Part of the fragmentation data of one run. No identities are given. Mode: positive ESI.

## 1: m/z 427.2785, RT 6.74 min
ProductMz | I
---: | ---:
91.0289 | 125
133.0829 | 131
141.1617 | 175
151.0920 | 97
195.0979 | 99
211.1476 | 171
215.1829 | 76
235.1728 | 131
256.1595 | 159
311.2872 | 97
312.3018 | 74
313.1775 | 178
324.3396 | 161
338.3258 | 138
339.3274 | 127
347.3150 | 999
349.3257 | 104
361.3076 | 131
365.3267 | 85
367.3373 | 143
409.3269 | 65
425.2074 | 145

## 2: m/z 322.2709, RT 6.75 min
ProductMz | I
---: | ---:
98.9853 | 271
157.1100 | 263
221.1013 | 177
240.1749 | 212
297.8766 | 90
303.2340 | 51
305.2384 | 134
322.2688 | 999

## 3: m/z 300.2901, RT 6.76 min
ProductMz | I
---: | ---:
111.1171 | 51
151.1082 | 24
177.1152 | 28
197.1560 | 28
239.2401 | 34
282.2729 | 28
283.2618 | 156
284.2582 | 55
284.2933 | 32
298.3432 | 144
300.2921 | 999

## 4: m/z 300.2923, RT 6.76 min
ProductMz | I
---: | ---:
222.2249 | 61
239.2363 | 41
240.2377 | 35
246.2242 | 35
258.2521 | 59
283.1768 | 42
283.2578 | 41
283.7349 | 12
284.2604 | 44
290.1681 | 16
298.3463 | 113
300.2895 | 999

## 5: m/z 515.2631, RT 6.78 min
ProductMz | I
---: | ---:
142.9327 | 86
175.1553 | 85
179.1049 | 65
181.0845 | 50
213.1521 | 52
239.1502 | 66
263.1296 | 72
270.1193 | 64
324.2397 | 66
347.2570 | 47
395.3212 | 69
399.2818 | 47
409.1547 | 54
421.3138 | 50
435.3720 | 115
437.3033 | 46
441.2495 | 61
451.3681 | 52
477.3574 | 76
513.1143 | 52
513.3625 | 243
515.2600 | 999

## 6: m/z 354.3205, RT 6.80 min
ProductMz | I
---: | ---:
95.0154 | 69
99.0587 | 69
113.0757 | 91
115.0822 | 101
147.0853 | 109
153.1644 | 52
231.1590 | 72
246.2271 | 60
260.2102 | 65
267.0829 | 67
313.2967 | 334
331.3038 | 999
332.3031 | 109
354.3152 | 602

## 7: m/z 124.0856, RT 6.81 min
ProductMz | I
---: | ---:
123.0740 | 65
123.0896 | 89
124.0393 | 397
124.0896 | 999

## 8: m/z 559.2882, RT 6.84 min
ProductMz | I
---: | ---:
87.0411 | 21
98.0662 | 32
99.0821 | 27
111.0197 | 39
133.0843 | 41
203.1765 | 32
221.1318 | 27
231.1720 | 25
241.2492 | 27
263.1787 | 24
268.1679 | 30
283.1692 | 22
327.2121 | 30
331.3135 | 23
344.3208 | 26
439.3381 | 41
454.1703 | 23
479.3881 | 62
498.2130 | 25
501.3701 | 25
556.3973 | 23
559.2889 | 999

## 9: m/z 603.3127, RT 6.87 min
ProductMz | I
---: | ---:
111.0763 | 17
131.0690 | 23
133.0826 | 18
137.1338 | 29
177.1238 | 35
188.1165 | 38
195.0547 | 26
197.2225 | 25
237.1634 | 25
251.0844 | 21
285.2708 | 31
327.2062 | 51
347.2464 | 20
415.2469 | 22
427.2847 | 20
483.3670 | 104
489.2280 | 21
500.3814 | 22
520.8199 | 21
523.3823 | 26
541.4419 | 30
603.3172 | 999

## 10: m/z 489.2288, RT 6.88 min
ProductMz | I
---: | ---:
105.0686 | 999
106.0738 | 83
119.0453 | 120
159.1191 | 133
177.1197 | 161
231.1351 | 133
249.1165 | 176
249.1807 | 168
270.2400 | 75
281.2444 | 110
287.2079 | 123
369.1674 | 193
383.1435 | 118
407.3599 | 35
437.3506 | 40
472.3242 | 90
486.2225 | 93
487.3606 | 565
489.2307 | 191

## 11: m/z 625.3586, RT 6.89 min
ProductMz | I
---: | ---:
117.0892 | 70
133.0851 | 32
139.0858 | 30
241.9456 | 32
246.9357 | 32
269.9346 | 31
456.0009 | 41
545.3413 | 49
545.4045 | 999
546.4050 | 230
548.4302 | 31
622.0329 | 440
623.0297 | 272

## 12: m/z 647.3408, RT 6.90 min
ProductMz | I
---: | ---:
89.0621 | 8
102.0658 | 11
118.1009 | 10
124.0856 | 8
133.0856 | 15
177.1085 | 11
188.1043 | 8
233.1792 | 10
239.0900 | 21
243.1271 | 9
309.1277 | 8
329.3005 | 11
348.2806 | 14
349.2769 | 8
485.2959 | 9
527.3841 | 77
528.4004 | 38
543.3889 | 10
553.4424 | 8
567.4501 | 18
645.3768 | 9
647.3418 | 999

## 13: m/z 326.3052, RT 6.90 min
ProductMz | I
---: | ---:
87.0525 | 67
93.0678 | 78
109.1035 | 66
127.1056 | 71
132.0672 | 61
189.1632 | 58
192.1267 | 49
213.1849 | 71
233.1089 | 61
250.1882 | 58
289.2603 | 66
308.3056 | 53
309.2985 | 65
326.3080 | 999

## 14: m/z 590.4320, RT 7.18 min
ProductMz | I
---: | ---:
89.0571 | 25
133.0894 | 53
147.1129 | 19
171.1102 | 22
207.2195 | 28
211.1304 | 21
213.1371 | 22
239.1491 | 27
299.2756 | 22
367.2524 | 29
384.3041 | 21
403.3394 | 21
411.1590 | 36
411.3629 | 551
412.3673 | 182
457.3457 | 18
588.3589 | 21
590.4330 | 999

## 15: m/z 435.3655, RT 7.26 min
ProductMz | I
---: | ---:
89.0558 | 173
103.0723 | 164
133.0865 | 449
134.0903 | 166
178.1176 | 68
197.2227 | 171
221.1340 | 135
227.2247 | 39
239.1465 | 308
240.1569 | 214
277.1900 | 91
284.1509 | 71
285.2764 | 121
329.3008 | 75
354.3145 | 62
375.2768 | 78
379.2861 | 66
415.2085 | 55
415.3504 | 73
416.3297 | 84
419.3495 | 105
435.3716 | 999

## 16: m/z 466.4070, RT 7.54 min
ProductMz | I
---: | ---:
89.0580 | 72
125.1308 | 83
133.0854 | 179
134.0861 | 44
139.1075 | 50
151.0932 | 69
177.1106 | 77
178.1154 | 55
179.1202 | 34
223.1301 | 82
239.1475 | 270
253.1175 | 68
295.1984 | 48
299.2914 | 37
301.0536 | 41
319.2209 | 37
413.2734 | 56
449.3857 | 999
449.4395 | 37
450.3870 | 403
451.3941 | 64
466.4126 | 286

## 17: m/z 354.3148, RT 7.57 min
ProductMz | I
---: | ---:
99.0645 | 107
107.0854 | 57
113.0822 | 88
117.0739 | 200
131.0878 | 180
147.0846 | 104
223.2066 | 80
230.1463 | 63
249.1076 | 86
253.3011 | 84
254.2953 | 55
307.2450 | 94
313.2896 | 318
331.3001 | 719
332.3104 | 128
333.3046 | 65
334.3044 | 78
337.3113 | 67
349.3179 | 41
354.3168 | 999

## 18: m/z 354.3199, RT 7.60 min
ProductMz | I
---: | ---:
77.0027 | 115
113.0809 | 89
125.1355 | 104
131.0845 | 252
147.0856 | 209
177.1385 | 109
240.1278 | 83
272.2273 | 56
278.1484 | 37
287.2735 | 86
313.2943 | 126
314.2878 | 56
329.1150 | 53
329.2906 | 53
331.3039 | 999
332.3083 | 150
333.3023 | 109
334.9150 | 53
337.3117 | 83
349.3182 | 115
354.3170 | 667

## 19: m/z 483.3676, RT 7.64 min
ProductMz | I
---: | ---:
109.0985 | 128
123.1190 | 174
173.1311 | 116
177.1187 | 153
189.1096 | 159
193.0859 | 119
197.1127 | 211
233.1597 | 134
239.1270 | 128
269.1886 | 125
293.1339 | 156
340.2870 | 174
377.2170 | 226
394.2973 | 128
426.3313 | 137
430.3775 | 134
443.3537 | 89
445.3762 | 119
447.2780 | 162
467.3657 | 119
481.3636 | 495
483.3718 | 999

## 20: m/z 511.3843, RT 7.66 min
ProductMz | I
---: | ---:
109.0996 | 235
119.0851 | 334
130.0937 | 228
135.0799 | 266
147.1216 | 262
177.1156 | 220
177.1604 | 247
180.1328 | 258
183.0786 | 213
187.1450 | 999
188.1524 | 555
209.1207 | 296
215.1348 | 342
247.1721 | 486
255.2089 | 216
261.1818 | 574
277.2164 | 258
291.1305 | 254
303.2484 | 235
355.3262 | 216
485.3503 | 270
509.3857 | 471

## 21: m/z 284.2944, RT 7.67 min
ProductMz | I
---: | ---:
125.0968 | 434
158.1529 | 467
163.1484 | 445
171.1393 | 977
181.1604 | 771
199.1748 | 413
227.1944 | 445
265.2524 | 999
266.2624 | 521

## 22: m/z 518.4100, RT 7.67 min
ProductMz | I
---: | ---:
95.0894 | 129
109.1006 | 138
125.0979 | 124
152.1506 | 75
157.0811 | 90
189.1178 | 308
227.1261 | 789
228.1276 | 200
236.0764 | 79
243.1394 | 100
245.1369 | 637
246.1368 | 205
262.1670 | 80
313.2785 | 619
314.2829 | 88
372.2628 | 106
483.3660 | 999
484.3699 | 355
485.3679 | 126
485.4004 | 124
501.3759 | 162
515.3699 | 62

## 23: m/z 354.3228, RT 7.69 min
ProductMz | I
---: | ---:
97.0989 | 112
111.1206 | 109
127.0927 | 92
129.0741 | 93
130.0500 | 92
131.0888 | 177
135.0795 | 122
137.0924 | 122
141.1084 | 117
183.1588 | 83
207.1822 | 90
265.1024 | 93
275.2092 | 80
295.2891 | 104
304.2605 | 88
313.2934 | 153
314.2941 | 73
331.3005 | 999
332.3055 | 311
333.3015 | 105
349.2513 | 127
349.3168 | 151

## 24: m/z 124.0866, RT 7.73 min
ProductMz | I
---: | ---:
124.0392 | 213
124.0868 | 999

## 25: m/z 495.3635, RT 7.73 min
ProductMz | I
---: | ---:
87.0440 | 75
107.0919 | 54
138.0272 | 33
154.0196 | 65
177.0930 | 48
191.0987 | 58
237.1492 | 59
239.1265 | 42
265.1220 | 62
277.2006 | 71
313.2685 | 68
327.2833 | 50
345.2767 | 50
381.2741 | 215
382.2712 | 37
461.3816 | 62
477.3276 | 40
477.3769 | 34
493.2442 | 46
495.3708 | 999

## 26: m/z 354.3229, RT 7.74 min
ProductMz | I
---: | ---:
76.0237 | 74
99.0594 | 160
113.0778 | 63
125.1275 | 80
127.0950 | 56
129.0773 | 65
131.0926 | 60
133.0891 | 57
149.0990 | 55
175.1138 | 53
183.0611 | 52
199.1605 | 54
233.0246 | 52
247.1653 | 51
290.2717 | 70
302.2635 | 62
313.2931 | 147
331.3015 | 999
332.3083 | 201
333.3036 | 98
349.3086 | 73
354.3179 | 790

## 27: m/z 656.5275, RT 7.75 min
ProductMz | I
---: | ---:
87.0470 | 71
89.0589 | 140
95.0476 | 79
101.0734 | 80
117.0900 | 144
130.0960 | 80
171.1102 | 89
173.0961 | 80
177.1154 | 176
313.2709 | 97
335.2200 | 101
359.2465 | 89
384.2310 | 74
483.3576 | 77
499.3633 | 74
573.4255 | 107
584.4423 | 71
639.5225 | 91
640.5123 | 99
653.4304 | 164
654.4470 | 102
656.5368 | 999

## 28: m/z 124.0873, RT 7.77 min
ProductMz | I
---: | ---:
123.0884 | 47
124.0348 | 148
124.0858 | 999

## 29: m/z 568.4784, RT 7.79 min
ProductMz | I
---: | ---:
117.0919 | 210
134.0826 | 204
175.0978 | 191
225.2577 | 158
241.1625 | 151
267.2743 | 145
271.1515 | 131
271.1977 | 135
281.1197 | 138
338.1193 | 174
353.2185 | 177
370.3357 | 184
420.2804 | 227
484.3837 | 141
528.3755 | 158
531.3265 | 141
551.3671 | 131
551.4556 | 874
552.4524 | 141
565.3494 | 207
565.3918 | 207
568.4847 | 999

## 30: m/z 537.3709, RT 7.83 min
ProductMz | I
---: | ---:
97.0997 | 88
128.0792 | 86
166.0910 | 37
222.9839 | 69
223.0885 | 72
279.1262 | 125
282.2787 | 74
307.2591 | 57
326.1897 | 127
327.2906 | 88
336.1785 | 86
353.1326 | 76
419.1685 | 104
465.3660 | 121
480.2729 | 110
517.4158 | 108
519.3609 | 78
534.3627 | 74
535.3006 | 84
535.3974 | 137
537.3776 | 999

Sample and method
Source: Homo sapiens
MS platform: maXis
Preparation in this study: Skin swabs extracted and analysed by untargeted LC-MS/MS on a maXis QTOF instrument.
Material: skin swab
Clinical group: psoriasis
Data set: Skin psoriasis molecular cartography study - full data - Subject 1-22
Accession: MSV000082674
